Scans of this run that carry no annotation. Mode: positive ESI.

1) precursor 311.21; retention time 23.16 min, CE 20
strong (>30%): 311.21

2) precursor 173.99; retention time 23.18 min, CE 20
strong (>30%): 118.09

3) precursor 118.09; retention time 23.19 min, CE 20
strong (>30%): 118.09

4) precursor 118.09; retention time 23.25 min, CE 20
strong (>30%): 118.09

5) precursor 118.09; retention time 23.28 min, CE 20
strong (>30%): 118.09

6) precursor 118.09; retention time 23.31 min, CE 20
strong (>30%): 118.09

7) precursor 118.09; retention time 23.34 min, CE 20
strong (>30%): 118.09

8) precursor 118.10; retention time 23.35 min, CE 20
strong (>30%): 118.09

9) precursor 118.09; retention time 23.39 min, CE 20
strong (>30%): 72.08 118.09

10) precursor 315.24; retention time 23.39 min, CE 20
strong (>30%): 315.24

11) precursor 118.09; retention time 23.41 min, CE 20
strong (>30%): 118.09

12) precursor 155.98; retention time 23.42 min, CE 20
strong (>30%): 98.98

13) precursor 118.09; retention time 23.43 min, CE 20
strong (>30%): 118.09

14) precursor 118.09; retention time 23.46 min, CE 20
strong (>30%): 118.09

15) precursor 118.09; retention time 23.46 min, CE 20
strong (>30%): 118.09

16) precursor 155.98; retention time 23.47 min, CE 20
strong (>30%): 98.98

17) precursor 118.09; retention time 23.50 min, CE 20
strong (>30%): 72.08 118.09

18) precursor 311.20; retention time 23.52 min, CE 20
strong (>30%): 311.21

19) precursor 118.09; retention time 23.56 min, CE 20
strong (>30%): 118.09

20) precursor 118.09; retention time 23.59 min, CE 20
strong (>30%): 118.09

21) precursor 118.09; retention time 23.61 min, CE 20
strong (>30%): 118.09

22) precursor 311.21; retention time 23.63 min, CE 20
strong (>30%): 311.21

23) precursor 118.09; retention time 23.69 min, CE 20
strong (>30%): 118.09

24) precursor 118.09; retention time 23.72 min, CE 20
strong (>30%): 118.09

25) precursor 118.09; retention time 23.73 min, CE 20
strong (>30%): 118.09

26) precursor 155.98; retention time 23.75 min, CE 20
strong (>30%): 98.98

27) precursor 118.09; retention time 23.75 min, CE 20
strong (>30%): 118.09

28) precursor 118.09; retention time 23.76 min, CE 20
strong (>30%): 72.08 118.09

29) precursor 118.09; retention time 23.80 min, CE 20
strong (>30%): 118.09

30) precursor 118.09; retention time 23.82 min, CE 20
strong (>30%): 118.09

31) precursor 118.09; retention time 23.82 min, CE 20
strong (>30%): 118.09

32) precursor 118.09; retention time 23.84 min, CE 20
strong (>30%): 118.09

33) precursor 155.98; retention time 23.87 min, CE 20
strong (>30%): 98.98

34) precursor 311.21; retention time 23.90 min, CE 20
strong (>30%): 311.21

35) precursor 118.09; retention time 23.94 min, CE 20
strong (>30%): 118.09

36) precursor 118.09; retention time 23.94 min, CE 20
strong (>30%): 118.09

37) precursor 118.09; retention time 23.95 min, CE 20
strong (>30%): 118.09

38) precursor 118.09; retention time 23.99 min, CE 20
strong (>30%): 118.09

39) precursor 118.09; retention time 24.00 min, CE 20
strong (>30%): 118.09

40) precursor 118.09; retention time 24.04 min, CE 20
strong (>30%): 118.09

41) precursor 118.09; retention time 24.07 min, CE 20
strong (>30%): 118.09

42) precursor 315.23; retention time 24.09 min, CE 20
strong (>30%): 315.24

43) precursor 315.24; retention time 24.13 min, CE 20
strong (>30%): 315.24

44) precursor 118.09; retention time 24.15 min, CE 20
strong (>30%): 118.09

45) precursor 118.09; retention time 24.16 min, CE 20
strong (>30%): 118.09

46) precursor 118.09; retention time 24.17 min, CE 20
strong (>30%): 118.09

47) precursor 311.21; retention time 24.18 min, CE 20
strong (>30%): 311.21

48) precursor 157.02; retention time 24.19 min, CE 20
strong (>30%): 98.98 116.99

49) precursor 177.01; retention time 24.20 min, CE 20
strong (>30%): 118.09

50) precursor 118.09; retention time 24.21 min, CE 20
strong (>30%): 118.09

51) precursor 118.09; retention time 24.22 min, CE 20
strong (>30%): 72.08 118.09

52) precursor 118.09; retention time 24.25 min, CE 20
strong (>30%): 118.09

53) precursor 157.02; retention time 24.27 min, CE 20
strong (>30%): 98.98

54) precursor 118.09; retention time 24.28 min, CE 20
strong (>30%): 118.09

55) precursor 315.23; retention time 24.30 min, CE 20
strong (>30%): 315.24

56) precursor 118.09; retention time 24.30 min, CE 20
strong (>30%): 118.09

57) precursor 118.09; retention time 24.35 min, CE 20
strong (>30%): 118.09

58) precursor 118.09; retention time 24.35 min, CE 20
strong (>30%): 118.09

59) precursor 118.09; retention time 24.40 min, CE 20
strong (>30%): 118.09

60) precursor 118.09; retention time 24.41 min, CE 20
strong (>30%): 118.09

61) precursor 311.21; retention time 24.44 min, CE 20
strong (>30%): 311.21

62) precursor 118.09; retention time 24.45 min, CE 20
strong (>30%): 118.09

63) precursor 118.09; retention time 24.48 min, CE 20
strong (>30%): 118.09

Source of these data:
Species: Homo sapiens
Mass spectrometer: Bruker Impact II QqTOF
Material: serum
Clinical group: compensated NAFLD-related cirrhosis
Method: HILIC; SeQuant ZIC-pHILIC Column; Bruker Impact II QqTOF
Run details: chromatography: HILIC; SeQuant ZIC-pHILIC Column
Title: Cirrhosis-related metabolomics study
